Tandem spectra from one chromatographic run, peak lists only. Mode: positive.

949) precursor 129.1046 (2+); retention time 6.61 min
54.172 (14)
54.188 (14)
55.423 (14)
57.053 (25)
74.273 (16)
77.998 (33)
78.006 (31)
78.010 (78)
78.018 (24)
78.023 (73)
78.033 (71)
78.043 (26)
78.047 (18)
78.068 (19)
98.078 (79)
100.094 (110)
101.070 (98)
108.603 (34)
108.611 (23)
111.082 (563)
121.844 (19)
121.861 (22)
121.869 (15)
121.875 (15)
121.884 (61)
121.895 (24)
121.901 (28)
121.908 (110)
121.928 (66)
121.938 (28)
121.948 (19)
121.957 (27)
123.712 (13)
126.667 (17)
126.679 (18)
129.105 (1000)

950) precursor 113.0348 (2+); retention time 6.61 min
54.329 (16)
68.014 (28)
70.030 (480)
77.987 (21)
77.992 (17)
77.999 (42)
78.004 (47)
78.011 (92)
78.015 (39)
78.023 (45)
78.027 (47)
78.032 (87)
78.041 (45)
78.047 (29)
78.066 (17)
84.082 (19)
93.889 (21)
93.896 (21)
95.025 (45)
95.061 (48)
96.009 (350)
108.315 (20)
113.035 (1000)
121.843 (17)
121.868 (26)
121.880 (70)
121.892 (44)
121.904 (74)
121.922 (63)
121.934 (79)
121.951 (37)
121.972 (18)
125.000 (17)
126.335 (19)
126.345 (27)

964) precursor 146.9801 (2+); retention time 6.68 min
51.128 (70)
60.564 (68)
64.928 (553)
73.564 (76)
77.986 (86)
77.997 (150)
78.007 (181)
78.013 (304)
78.023 (275)
78.031 (222)
78.036 (151)
78.044 (203)
78.066 (68)
81.218 (85)
89.754 (74)
109.412 (115)
109.420 (94)
109.428 (114)
109.438 (176)
109.450 (61)
121.858 (104)
121.867 (79)
121.888 (393)
121.908 (503)
121.935 (386)
121.950 (172)
123.965 (1000)
146.981 (115)

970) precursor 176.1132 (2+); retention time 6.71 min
78.011 (15)
78.036 (13)
85.075 (20)
98.078 (14)
100.094 (23)
101.070 (18)
111.081 (182)
114.073 (18)
121.882 (13)
121.909 (24)
121.932 (18)
129.105 (1000)
140.080 (31)
158.090 (14)
176.114 (34)

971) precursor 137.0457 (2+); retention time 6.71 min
55.030 (20)
67.030 (9)
78.002 (6)
78.009 (17)
78.015 (6)
78.023 (14)
78.033 (20)
78.039 (7)
78.044 (7)
78.048 (5)
82.041 (29)
83.025 (5)
92.025 (7)
94.041 (60)
108.811 (9)
108.821 (5)
110.035 (118)
112.051 (8)
119.036 (103)
121.868 (8)
121.884 (6)
121.894 (10)
121.908 (21)
121.919 (6)
121.929 (15)
121.940 (6)
128.046 (7)
137.046 (1000)

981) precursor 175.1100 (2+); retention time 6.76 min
54.186 (30)
54.188 (26)
72.082 (87)
77.991 (30)
78.000 (66)
78.005 (34)
78.009 (78)
78.014 (47)
78.018 (33)
78.023 (105)
78.030 (49)
78.035 (105)
78.041 (38)
78.046 (42)
98.077 (26)
99.091 (31)
108.557 (55)
108.565 (46)
110.078 (193)
111.082 (39)
121.849 (25)
121.866 (50)
121.875 (28)
121.883 (90)
121.894 (53)
121.902 (57)
121.911 (163)
121.924 (42)
121.934 (115)
121.947 (41)
126.627 (27)
128.101 (1000)
129.105 (80)
139.076 (35)
175.109 (42)
179.460 (29)

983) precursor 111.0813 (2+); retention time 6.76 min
55.037 (38)
55.750 (24)
57.012 (29)
57.053 (115)
57.637 (25)
65.817 (25)
71.982 (25)
76.916 (29)
77.989 (36)
77.998 (61)
78.006 (47)
78.010 (160)
78.019 (53)
78.025 (113)
78.035 (164)
78.045 (74)
78.067 (42)
83.059 (84)
93.833 (28)
101.070 (521)
108.246 (25)
108.256 (41)
111.081 (1000)
121.867 (39)
121.883 (93)
121.901 (41)
121.909 (210)
121.921 (58)
121.930 (144)
121.941 (51)
126.260 (38)
126.271 (46)

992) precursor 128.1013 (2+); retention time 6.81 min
52.230 (25)
63.240 (25)
66.552 (23)
77.988 (20)
77.999 (53)
78.004 (26)
78.008 (70)
78.014 (71)
78.024 (80)
78.031 (98)
78.036 (34)
78.043 (68)
88.624 (21)
97.075 (84)
98.078 (25)
99.091 (78)
100.066 (101)
101.070 (25)
109.582 (33)
109.595 (32)
110.078 (628)
111.082 (30)
121.867 (42)
121.887 (135)
121.897 (41)
121.906 (121)
121.916 (39)
121.931 (133)
121.955 (31)
126.086 (24)
128.101 (1000)

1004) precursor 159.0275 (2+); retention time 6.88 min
50.121 (53)
54.175 (73)
54.188 (53)
54.192 (63)
77.982 (71)
77.987 (69)
77.997 (117)
78.002 (129)
78.007 (139)
78.011 (291)
78.021 (224)
78.028 (328)
78.033 (227)
78.040 (196)
78.045 (77)
92.139 (63)
94.791 (59)
103.730 (68)
104.093 (66)
108.800 (71)
108.807 (123)
108.815 (125)
121.861 (77)
121.870 (65)
121.879 (146)
121.889 (351)
121.899 (74)
121.909 (354)
121.922 (312)
121.933 (289)
121.946 (146)
121.955 (102)
126.917 (98)
152.465 (65)
159.028 (1000)
179.868 (103)

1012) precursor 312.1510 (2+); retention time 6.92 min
54.174 (111)
56.504 (104)
60.391 (101)
75.312 (120)
77.974 (120)
77.986 (133)
77.997 (263)
78.009 (676)
78.019 (510)
78.033 (646)
78.041 (211)
86.907 (107)
93.762 (157)
94.680 (123)
102.787 (125)
109.507 (145)
109.514 (129)
109.525 (161)
121.860 (156)
121.879 (446)
121.890 (275)
121.901 (494)
121.912 (379)
121.929 (665)
121.944 (137)
121.954 (237)
125.777 (136)
129.105 (374)
137.046 (1000)
171.503 (124)
175.974 (123)
176.114 (303)
218.893 (126)
223.250 (112)
301.471 (233)

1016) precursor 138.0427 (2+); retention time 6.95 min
55.030 (212)
56.033 (126)
67.030 (66)
77.996 (56)
78.008 (149)
78.020 (122)
78.029 (107)
78.038 (64)
78.044 (73)
82.041 (175)
83.038 (66)
83.044 (186)
93.028 (111)
94.041 (97)
95.037 (107)
95.044 (552)
110.035 (372)
111.039 (971)
113.054 (89)
120.040 (1000)
121.866 (64)
121.879 (61)
121.890 (127)
121.902 (109)
121.913 (66)
121.921 (53)
121.932 (146)
121.950 (57)

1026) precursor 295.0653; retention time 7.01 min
78.000 (116)
78.012 (314)
78.023 (289)
78.028 (113)
78.032 (228)
78.037 (138)
78.046 (143)
78.070 (53)
121.892 (278)
121.914 (369)
121.922 (81)
121.930 (329)
121.941 (95)
121.957 (113)
159.028 (1000)
212.163 (150)
212.186 (108)

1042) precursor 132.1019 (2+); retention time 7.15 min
55.678 (65)
74.024 (66)
77.988 (81)
77.997 (101)
78.001 (143)
78.009 (230)
78.014 (119)
78.022 (346)
78.032 (341)
78.038 (193)
78.043 (119)
78.047 (116)
82.545 (69)
86.097 (1000)
93.757 (72)
105.224 (82)
109.349 (73)
121.864 (104)
121.888 (436)
121.903 (160)
121.914 (371)
121.934 (370)
121.954 (169)
122.231 (73)
127.498 (74)
127.543 (84)

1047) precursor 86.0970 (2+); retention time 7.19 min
57.924 (125)
58.066 (210)
69.020 (146)
69.071 (163)
69.923 (120)
71.074 (162)
77.985 (164)
77.990 (163)
77.999 (321)
78.004 (197)
78.011 (769)
78.016 (201)
78.025 (477)
78.029 (277)
78.035 (722)
78.045 (436)
82.341 (135)
86.097 (1000)
93.762 (151)
93.968 (133)
97.279 (146)
101.396 (129)

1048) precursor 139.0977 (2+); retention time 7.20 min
52.042 (36)
54.035 (65)
77.984 (34)
77.997 (67)
78.002 (64)
78.009 (197)
78.014 (77)
78.022 (140)
78.025 (132)
78.031 (219)
78.040 (80)
81.045 (1000)
82.371 (43)
92.111 (879)
94.117 (50)
108.581 (64)
109.153 (34)
121.826 (36)
121.853 (38)
121.867 (74)
121.880 (133)
121.891 (77)
121.905 (255)
121.914 (79)
121.923 (168)
121.941 (53)
121.953 (47)
121.994 (43)
122.072 (495)
123.095 (37)
126.646 (73)
139.098 (419)

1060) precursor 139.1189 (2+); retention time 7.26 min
54.035 (65)
77.984 (18)
77.989 (27)
77.999 (50)
78.008 (81)
78.013 (43)
78.022 (59)
78.026 (40)
78.029 (60)
78.034 (46)
78.041 (39)
78.046 (21)
81.045 (653)
92.111 (1000)
97.465 (18)
104.638 (22)
109.274 (21)
109.282 (20)
117.495 (18)
121.834 (17)
121.864 (40)
121.881 (80)
121.892 (31)
121.910 (105)
121.918 (58)
121.923 (46)
121.934 (61)
121.948 (22)
122.072 (298)
127.447 (27)
153.095 (18)

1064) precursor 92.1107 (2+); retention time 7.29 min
54.182 (70)
54.188 (78)
56.013 (274)
61.459 (70)
73.183 (80)
74.087 (110)
74.278 (72)
77.974 (83)
77.987 (84)
77.998 (159)
78.006 (178)
78.011 (407)
78.017 (157)
78.023 (327)
78.031 (405)
78.037 (128)
78.041 (97)
78.045 (140)
92.111 (1000)
93.756 (80)
109.294 (115)
109.302 (132)
109.320 (187)

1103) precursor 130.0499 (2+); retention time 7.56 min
52.337 (14)
54.219 (15)
56.050 (67)
57.071 (36)
59.919 (15)
74.097 (32)
77.995 (17)
78.000 (45)
78.007 (36)
78.012 (49)
78.020 (68)
78.030 (54)
78.036 (39)
78.040 (44)
78.045 (27)
80.282 (18)
84.045 (1000)
93.758 (20)
106.426 (17)
108.778 (21)
108.787 (27)
121.798 (16)
121.867 (24)
121.880 (50)
121.892 (47)
121.906 (103)
121.926 (56)
121.945 (26)
121.956 (17)
126.889 (26)
130.050 (113)
134.760 (15)
149.917 (16)

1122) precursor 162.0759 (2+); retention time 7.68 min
54.172 (35)
54.176 (35)
55.950 (34)
56.050 (138)
73.015 (37)
77.989 (37)
77.996 (61)
78.001 (72)
78.012 (164)
78.024 (112)
78.028 (64)
78.033 (182)
78.042 (84)
78.047 (72)
78.056 (40)
78.086 (33)
84.045 (1000)
93.761 (46)
109.059 (55)
109.067 (99)
116.071 (623)
121.844 (56)
121.867 (52)
121.879 (49)
121.890 (217)
121.913 (209)
121.921 (37)
121.930 (191)
121.947 (55)
121.957 (68)
127.216 (67)
130.050 (293)
145.050 (104)
162.076 (95)
172.062 (42)
180.293 (51)

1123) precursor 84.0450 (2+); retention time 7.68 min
54.176 (26)
56.050 (567)
71.674 (23)
77.964 (29)
77.999 (57)
78.005 (25)
78.010 (166)
78.021 (132)
78.029 (66)
78.034 (118)
78.038 (42)
78.042 (66)
84.045 (1000)
93.664 (27)
94.098 (36)
98.239 (26)
101.637 (28)

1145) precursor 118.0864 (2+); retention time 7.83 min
54.175 (12)
54.187 (14)
58.066 (271)
58.910 (13)
59.074 (222)
77.997 (31)
78.009 (84)
78.014 (20)
78.021 (63)
78.025 (17)
78.030 (70)
78.045 (33)
87.260 (15)
93.762 (17)
94.432 (19)
94.442 (13)
108.945 (25)
118.087 (1000)
121.857 (15)
121.866 (24)
121.879 (50)
121.891 (36)
121.904 (90)
121.914 (40)
121.923 (22)
121.933 (61)
121.952 (21)
127.060 (15)
127.071 (17)

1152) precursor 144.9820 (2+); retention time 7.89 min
54.194 (40)
62.930 (460)
77.768 (28)
77.987 (39)
77.997 (58)
78.005 (73)
78.011 (130)
78.019 (135)
78.026 (97)
78.031 (179)
78.037 (74)
78.042 (92)
78.049 (29)
87.264 (33)
93.763 (32)
102.435 (35)
109.429 (31)
109.438 (37)
109.448 (35)
109.459 (31)
121.819 (43)
121.858 (58)
121.866 (40)
121.875 (53)
121.883 (206)
121.901 (139)
121.913 (138)
121.923 (90)
121.934 (88)
121.946 (59)
121.966 (1000)
127.665 (37)
144.982 (86)

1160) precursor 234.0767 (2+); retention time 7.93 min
53.473 (28)
53.890 (27)
54.192 (26)
64.173 (27)
70.111 (27)
73.706 (31)
77.986 (36)
77.999 (65)
78.007 (142)
78.012 (58)
78.020 (115)
78.025 (74)
78.031 (156)
78.036 (47)
78.041 (80)
85.609 (28)
103.793 (28)
109.070 (37)
109.085 (78)
112.074 (188)
121.868 (38)
121.884 (191)
121.909 (146)
121.917 (118)
121.930 (155)
121.939 (46)
121.949 (57)
127.234 (42)
127.246 (32)
144.993 (1000)
163.004 (54)
180.327 (42)
234.077 (818)

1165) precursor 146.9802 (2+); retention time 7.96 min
52.322 (58)
57.081 (53)
64.928 (486)
77.989 (86)
77.995 (83)
78.000 (122)
78.010 (340)
78.022 (244)
78.026 (162)
78.035 (224)
78.043 (118)
78.048 (67)
102.001 (57)
109.232 (66)
121.867 (80)
121.888 (348)
121.909 (412)
121.918 (171)
121.936 (235)
121.944 (75)
121.952 (70)
123.965 (1000)
127.390 (95)
127.401 (68)
140.628 (66)
151.987 (63)

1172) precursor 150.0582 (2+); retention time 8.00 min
54.191 (13)
56.050 (1000)
61.012 (753)
73.020 (15)
74.024 (67)
74.061 (74)
77.985 (17)
77.997 (30)
78.007 (40)
78.013 (45)
78.018 (24)
78.023 (27)
78.028 (42)
78.031 (44)
78.036 (43)
78.043 (42)
78.048 (22)
84.045 (21)
85.029 (27)
87.027 (97)
102.055 (260)
102.237 (13)
104.053 (967)
109.086 (21)
109.093 (35)
121.864 (26)
121.884 (80)
121.905 (79)
121.915 (57)
121.931 (73)
121.939 (25)
121.955 (28)
127.245 (17)
130.527 (16)
133.032 (716)
150.058 (116)

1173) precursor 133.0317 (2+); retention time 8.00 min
53.039 (35)
57.034 (26)
58.996 (92)
61.011 (681)
72.004 (68)
72.816 (29)
77.006 (33)
77.975 (25)
77.992 (30)
77.997 (27)
78.001 (31)
78.006 (57)
78.011 (115)
78.021 (111)
78.028 (69)
78.033 (143)
78.040 (36)
78.045 (55)
85.011 (72)
85.029 (120)
87.027 (1000)
87.101 (83)
105.001 (24)
105.038 (51)
108.771 (27)
108.779 (50)
121.864 (38)
121.882 (89)
121.893 (47)
121.902 (68)
121.912 (160)
121.926 (49)
121.936 (70)
121.942 (42)
126.875 (36)
133.032 (353)

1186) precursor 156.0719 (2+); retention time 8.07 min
52.724 (11)
54.174 (16)
60.057 (963)
63.018 (650)
65.397 (12)
77.028 (66)
77.997 (29)
78.002 (12)
78.008 (53)
78.020 (48)
78.025 (24)
78.034 (66)
78.043 (28)
78.048 (18)
78.068 (79)
87.262 (13)
89.042 (27)
89.056 (26)
91.040 (100)
92.606 (11)
93.758 (13)
105.228 (13)
107.066 (258)
109.064 (1000)
109.277 (25)
116.957 (12)
121.859 (15)
121.867 (24)
121.880 (26)
121.891 (57)
121.903 (26)
121.913 (55)
121.931 (83)
121.957 (25)
138.049 (716)
156.072 (141)

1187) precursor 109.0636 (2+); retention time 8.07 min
54.189 (15)
60.057 (425)
63.018 (1000)
65.224 (13)
77.997 (32)
78.007 (48)
78.013 (32)
78.018 (28)
78.024 (43)
78.032 (78)
78.037 (26)
78.045 (42)
94.422 (14)
95.524 (15)
121.841 (16)
121.864 (29)
121.886 (79)
121.896 (14)
121.905 (92)
121.931 (85)
121.947 (18)
121.957 (15)
127.056 (24)

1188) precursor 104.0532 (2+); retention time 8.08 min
56.050 (345)
60.082 (35)
61.011 (1000)
62.930 (90)
77.966 (20)
77.977 (23)
77.988 (23)
77.999 (28)
78.005 (29)
78.009 (51)
78.015 (53)
78.025 (54)
78.029 (29)
78.032 (97)
78.038 (36)
78.045 (41)
78.050 (23)
78.067 (23)
108.728 (18)
108.740 (25)
108.748 (24)
108.755 (24)
121.735 (18)
121.822 (25)
121.843 (23)
121.866 (21)
121.877 (22)
121.885 (74)
121.896 (39)
121.905 (73)
121.916 (68)
121.932 (128)
121.955 (29)
121.965 (21)

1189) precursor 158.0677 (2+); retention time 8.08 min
60.057 (924)
60.717 (77)
65.014 (576)
77.987 (88)
77.997 (156)
78.007 (240)
78.013 (190)
78.018 (135)
78.023 (143)
78.031 (417)
78.036 (145)
78.044 (206)
78.068 (88)
93.036 (115)
99.214 (76)
104.932 (75)
107.066 (247)
108.494 (85)
109.064 (107)
111.059 (1000)
121.860 (117)
121.880 (233)
121.891 (234)
121.901 (123)
121.912 (311)
121.926 (384)
121.937 (147)
121.952 (150)
126.524 (95)
126.538 (69)
140.044 (667)
158.069 (139)

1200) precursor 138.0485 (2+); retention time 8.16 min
50.984 (15)
57.053 (67)
60.044 (63)
61.002 (107)
62.766 (15)
63.018 (716)
64.402 (15)
75.014 (72)
76.997 (33)
77.989 (16)
77.998 (21)
78.009 (78)
78.022 (78)
78.032 (74)
78.037 (68)
78.046 (32)
79.013 (54)
89.025 (79)
89.043 (120)
91.040 (1000)
93.056 (17)
94.032 (30)
97.395 (17)
108.012 (72)
109.051 (38)
109.581 (19)
111.039 (18)
112.918 (16)
120.039 (20)
121.864 (24)
121.887 (86)
121.912 (100)
121.931 (85)
121.950 (19)
127.793 (18)
138.049 (488)

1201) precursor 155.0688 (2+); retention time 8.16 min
59.054 (693)
59.060 (130)
60.057 (321)
62.015 (224)
63.018 (430)
77.978 (111)
77.988 (93)
77.997 (107)
78.001 (164)
78.010 (472)
78.023 (299)
78.029 (138)
78.034 (394)
78.039 (180)
78.045 (209)
94.350 (107)
101.211 (138)
106.062 (186)
108.060 (1000)
108.068 (159)
108.836 (102)
108.845 (133)
121.863 (167)
121.873 (109)
121.890 (375)
121.905 (488)
121.916 (184)
121.926 (387)
121.937 (201)
121.947 (123)
121.958 (130)
126.961 (126)
137.045 (665)
138.048 (164)
155.069 (129)
174.875 (93)

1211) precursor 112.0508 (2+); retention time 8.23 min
67.030 (21)
67.992 (7)
68.014 (22)
68.050 (7)
69.046 (79)
73.206 (7)
77.995 (12)
78.001 (7)
78.009 (35)
78.013 (10)
78.018 (20)
78.023 (15)
78.029 (19)
78.035 (22)
78.040 (10)
78.045 (12)
87.500 (7)
94.041 (48)
95.025 (287)
95.061 (112)
101.697 (7)
109.338 (7)
109.355 (7)
109.365 (8)
112.051 (1000)
121.835 (10)
121.852 (7)
121.863 (11)
121.880 (30)
121.891 (15)
121.907 (53)
121.916 (9)
121.930 (40)
121.951 (17)
127.549 (8)
127.562 (7)

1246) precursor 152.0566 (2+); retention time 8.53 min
54.188 (16)
55.030 (11)
56.344 (11)
58.137 (13)
77.991 (19)
77.996 (15)
78.001 (32)
78.006 (19)
78.011 (64)
78.022 (51)
78.029 (24)
78.035 (41)
78.043 (26)
78.056 (13)
90.076 (11)
93.639 (15)
93.757 (18)
107.037 (11)
109.051 (17)
109.300 (15)
109.314 (14)
109.321 (17)
109.331 (24)
110.035 (89)
121.832 (12)
121.851 (11)
121.861 (17)
121.870 (20)
121.880 (28)
121.891 (46)
121.912 (75)
121.926 (49)
121.952 (18)
128.046 (48)
135.031 (60)
152.057 (1000)

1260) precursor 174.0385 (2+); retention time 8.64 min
54.189 (78)
70.554 (74)
77.976 (104)
78.000 (163)
78.007 (176)
78.012 (314)
78.024 (138)
78.028 (147)
78.033 (458)
78.042 (183)
78.047 (90)
78.067 (73)
85.139 (81)
87.262 (74)
109.214 (78)
109.230 (74)
109.240 (81)
109.252 (108)
120.784 (76)
121.841 (70)
121.865 (169)
121.886 (465)
121.900 (151)
121.911 (447)
121.930 (416)
121.946 (135)
121.956 (101)
127.426 (72)
174.039 (1000)

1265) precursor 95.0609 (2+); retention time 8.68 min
54.035 (105)
67.055 (17)
68.050 (230)
77.997 (24)
78.004 (28)
78.012 (82)
78.023 (94)
78.036 (98)
78.047 (17)
95.061 (1000)
104.301 (17)
109.222 (23)
109.231 (29)

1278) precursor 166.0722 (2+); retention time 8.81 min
54.175 (25)
69.045 (24)
71.090 (25)
77.978 (26)
77.987 (32)
77.999 (72)
78.011 (101)
78.018 (45)
78.023 (95)
78.033 (102)
78.038 (44)
78.042 (40)
78.047 (26)
93.756 (33)
96.056 (66)
97.040 (24)
101.642 (23)
109.410 (40)
109.434 (39)
120.081 (30)
121.051 (32)
121.841 (29)
121.866 (43)
121.890 (83)
121.903 (92)
121.914 (114)
121.931 (111)
121.943 (25)
121.950 (30)
124.051 (44)
125.035 (78)
138.078 (26)
149.046 (117)
166.072 (1000)
180.895 (26)
180.918 (27)

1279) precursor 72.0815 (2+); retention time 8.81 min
53.039 (52)
55.055 (1000)
56.050 (77)
57.058 (336)
72.082 (623)
75.357 (10)
77.997 (21)
78.002 (12)
78.008 (53)
78.013 (22)
78.019 (41)
78.028 (27)
78.033 (30)
78.041 (22)

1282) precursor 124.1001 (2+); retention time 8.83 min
59.069 (263)
61.065 (21)
65.015 (16)
74.592 (16)
77.092 (1000)
77.996 (46)
78.008 (110)
78.018 (74)
78.026 (33)
78.032 (81)
78.036 (28)
78.040 (34)
78.049 (16)
80.935 (18)
82.853 (20)
83.061 (22)
93.757 (24)
104.635 (22)
109.235 (28)
109.245 (31)
109.256 (18)
121.877 (63)
121.888 (59)
121.898 (66)
121.910 (66)
121.918 (23)
121.926 (94)
121.942 (22)
121.951 (30)
127.388 (21)
127.419 (17)
127.432 (23)
127.455 (19)
138.433 (21)

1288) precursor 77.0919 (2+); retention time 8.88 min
57.053 (32)
59.068 (1000)
60.057 (37)
61.065 (261)
77.092 (521)

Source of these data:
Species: Mus musculus
Mass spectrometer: Thermo Q Exactive HF hybrid Orbitrap
Sample: treatment: vehicle (control); material: cultured cells; chromatography: HILIC; SeQuant ZIC- pHILIC (150 x 2.1mm, 5um); vehicle: Vehicle
Project: Targeting Pancreatic Cancer Metabolic Dependencies through Glutamine Antagonism.
